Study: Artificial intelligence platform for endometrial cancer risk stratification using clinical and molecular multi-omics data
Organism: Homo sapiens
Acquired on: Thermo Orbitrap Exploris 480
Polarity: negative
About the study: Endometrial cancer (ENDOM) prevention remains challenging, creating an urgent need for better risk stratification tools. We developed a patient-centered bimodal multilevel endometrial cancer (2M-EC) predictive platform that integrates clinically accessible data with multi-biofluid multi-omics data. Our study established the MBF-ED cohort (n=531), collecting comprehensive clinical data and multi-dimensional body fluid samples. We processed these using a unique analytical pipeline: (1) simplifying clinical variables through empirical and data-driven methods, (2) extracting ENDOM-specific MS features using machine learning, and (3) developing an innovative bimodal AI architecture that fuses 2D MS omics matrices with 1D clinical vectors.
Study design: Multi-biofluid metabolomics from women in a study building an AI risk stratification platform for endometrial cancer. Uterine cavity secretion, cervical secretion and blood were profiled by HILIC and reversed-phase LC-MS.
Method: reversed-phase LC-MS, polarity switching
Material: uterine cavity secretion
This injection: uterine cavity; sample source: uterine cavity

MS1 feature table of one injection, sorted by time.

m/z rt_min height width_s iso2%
147.996 0.70 5.6e5 3 -
359.914 0.70 5.2e5 3 -
226.990 0.70 4.1e5 9 -
295.882 0.70 3.7e5 3 -
113.024 0.71 3.3e6 3 -
74.025 0.71 3.2e6 5 -
176.010 0.71 2.9e6 4 -
214.049 0.71 2.7e6 8 -
181.072 0.71 2.3e6 3 -
71.014 0.71 2.1e6 3 -
271.004 0.71 1.9e6 6 -
205.017 0.71 1.9e6 3 -
145.999 0.71 1.8e6 4 -
85.030 0.71 1.5e6 3 -
292.059 0.71 8.6e5 3 -
178.007 0.71 8.4e5 3 -
268.104 0.71 8.4e5 3 -
321.928 0.71 5.8e5 3 -
242.080 0.72 4.1e6 8 -
102.056 0.72 3.8e6 5 -
185.022 0.72 3.2e6 8 -
344.019 0.72 1.7e6 9 -
299.880 0.72 1.2e6 9 -
293.043 0.72 8.4e5 6 -
146.082 0.72 8.0e5 3 -
292.072 0.72 6.7e5 7 -
241.922 0.72 6.0e5 7 -
287.008 0.72 5.9e5 9 -
217.048 0.72 5.6e5 5 -
372.983 0.72 4.9e5 3 -
279.026 0.72 4.9e5 3 -
260.979 0.72 4.6e5 5 -
446.877 0.72 3.9e5 4 -
114.056 0.73 4.2e6 3 -
188.021 0.73 2.4e6 3 -
227.984 0.73 2.1e6 10 -
283.945 0.73 1.8e6 9 -
168.043 0.73 1.7e6 9 -
306.968 0.73 1.4e6 3 -
112.052 0.73 1.3e6 3 -
221.067 0.73 1.2e6 4 -
341.904 0.73 1.1e6 7 -
285.942 0.73 1.1e6 11 -
245.043 0.73 9.8e5 9 -
357.917 0.73 9.6e5 3 -
174.088 0.73 7.8e5 6 -
315.024 0.73 7.7e5 7 -
413.799 0.73 6.5e5 7 -
136.007 0.73 6.5e5 4 -
301.916 0.73 6.3e5 8 -
357.878 0.73 6.2e5 6 -
341.109 0.73 5.2e5 3 -
399.862 0.73 5.2e5 8 -
459.818 0.73 5.2e5 3 -
445.053 0.73 4.6e5 4 -
307.114 0.73 4.5e5 6 -
415.836 0.73 3.7e5 7 -
197.970 0.74 3.1e6 9 -
357.839 0.74 2.8e6 8 -
383.119 0.74 2.5e6 5 -
347.995 0.74 2.3e6 4 -
130.062 0.74 1.7e6 3 -
182.057 0.74 1.3e6 3 -
241.960 0.74 1.3e6 9 -
276.799 0.74 1.2e6 3 -
415.798 0.74 1.1e6 7 -
469.021 0.74 1.1e6 3 -
199.967 0.74 1.1e6 11 -
264.041 0.74 1.1e6 9 -
186.861 0.74 1.0e6 5 -
239.924 0.74 8.4e5 8 -
163.018 0.74 8.1e5 3 -
628.176 0.74 8.1e5 4 -
299.919 0.74 7.8e5 9 -
300.039 0.74 7.5e5 9 -
489.730 0.74 6.9e5 7 -
209.961 0.74 6.7e5 5 -
473.755 0.74 6.4e5 7 -
243.958 0.74 6.2e5 9 -
429.774 0.74 5.8e5 7 -
433.768 0.74 5.6e5 7 -
475.753 0.74 5.1e5 5 -
610.166 0.74 5.0e5 3 -
615.068 0.74 4.7e5 3 -
417.833 0.74 4.7e5 8 -
435.044 0.74 4.6e5 4 -
667.599 0.74 4.5e5 5 -
529.715 0.74 4.4e5 5 -
605.647 0.74 4.0e5 6 -
345.898 0.74 3.9e5 5 -
102.056 0.75 3.9e6 3 -
184.864 0.75 3.5e6 5 -
380.714 0.75 3.2e6 5 -
597.097 0.75 2.6e6 4 67
206.002 0.75 1.5e6 9 -
516.609 0.75 1.3e6 5 -
631.074 0.75 1.3e6 3 -
359.836 0.75 1.2e6 8 -
297.883 0.75 1.2e6 8 -
578.562 0.75 1.1e6 5 -
375.810 0.75 1.1e6 5 -
290.020 0.75 9.5e5 5 -
456.653 0.75 8.0e5 5 -
386.715 0.75 7.7e5 5 -
532.584 0.75 7.6e5 5 -
613.071 0.75 7.5e5 4 -
219.855 0.75 7.4e5 4 -
545.172 0.75 6.8e5 4 -
431.771 0.75 6.6e5 7 -
471.757 0.75 6.4e5 7 -
346.016 0.75 6.3e5 7 -
149.046 0.75 6.2e5 5 -
312.002 0.75 5.2e5 5 -
531.714 0.75 5.1e5 5 -
389.787 0.75 5.0e5 7 -
347.075 0.75 4.9e5 3 -
565.659 0.75 4.9e5 5 -
564.585 0.75 4.4e5 4 -
301.877 0.75 4.3e5 7 -
563.662 0.75 4.3e5 4 -
824.373 0.75 4.2e5 4 -
361.833 0.75 4.1e5 7 -
826.370 0.75 4.0e5 4 -
487.731 0.75 3.9e5 7 -
490.599 0.75 3.9e5 4 -
580.164 0.75 3.8e5 3 -
286.772 0.76 4.4e6 6 -
243.027 0.76 3.4e6 5 -
282.778 0.76 3.4e6 6 -
272.795 0.76 2.9e6 6 -
201.035 0.76 2.1e6 3 -
460.648 0.76 2.0e6 5 -
326.760 0.76 1.9e6 5 -
759.150 0.76 1.9e6 4 -
328.757 0.76 1.8e6 5 -
518.606 0.76 1.7e6 5 -
373.813 0.76 1.5e6 10 -
165.040 0.76 1.5e6 10 -
75.009 0.76 1.5e6 9 -
288.769 0.76 1.5e6 6 -
444.673 0.76 1.4e6 5 -
132.013 0.76 1.4e6 3 -
761.147 0.76 1.3e6 4 -
342.734 0.76 1.3e6 6 -
574.567 0.76 1.3e6 5 -
462.645 0.76 1.2e6 6 -
592.539 0.76 1.2e6 5 -
474.625 0.76 1.2e6 7 -
402.689 0.76 1.1e6 5 -
371.816 0.76 1.1e6 9 -
594.536 0.76 1.1e6 5 -
502.632 0.76 1.1e6 5 -
194.049 0.76 1.0e6 3 -
442.676 0.76 9.9e5 5 -
324.762 0.76 9.6e5 5 -
580.559 0.76 9.1e5 5 -
182.023 0.76 9.1e5 3 -
400.692 0.76 9.0e5 5 -
536.578 0.76 8.7e5 5 -
211.001 0.76 8.7e5 3 -
504.629 0.76 8.6e5 5 -
500.635 0.76 8.0e5 4 -
590.542 0.76 7.7e5 5 -
596.534 0.76 7.5e5 5 -
330.754 0.76 7.1e5 7 -
418.112 0.76 7.1e5 5 -
418.663 0.76 7.0e5 4 -
547.688 0.76 7.0e5 5 -
366.057 0.76 6.7e5 9 -
491.727 0.76 6.7e5 4 -
608.513 0.76 6.6e5 5 -
464.642 0.76 6.6e5 4 -
384.718 0.76 6.5e5 5 -
359.959 0.76 6.4e5 3 -
274.792 0.76 6.3e5 4 -
549.686 0.76 6.2e5 5 -
522.600 0.76 6.1e5 5 -
560.591 0.76 6.1e5 5 -
607.645 0.76 6.0e5 5 -
373.843 0.76 5.7e5 5 -
417.795 0.76 5.6e5 7 -
287.064 0.76 5.6e5 6 -
775.124 0.76 5.5e5 3 -
538.575 0.76 5.4e5 4 -
505.704 0.76 5.2e5 5 -
665.603 0.76 5.2e5 5 -
550.555 0.76 5.2e5 4 -
366.989 0.76 4.9e5 3 -
492.595 0.76 4.7e5 4 -
558.595 0.76 4.5e5 3 -
77.911 0.76 4.5e5 3 -
790.229 0.76 4.3e5 3 -
533.711 0.76 4.3e5 3 -
480.616 0.76 4.0e5 5 -
304.743 0.76 3.9e5 4 -
665.214 0.76 3.8e5 4 -
572.571 0.76 3.8e5 4 -
589.673 0.76 3.8e5 3 -
257.926 0.76 3.8e5 5 -
105.019 0.77 2.3e6 7 -
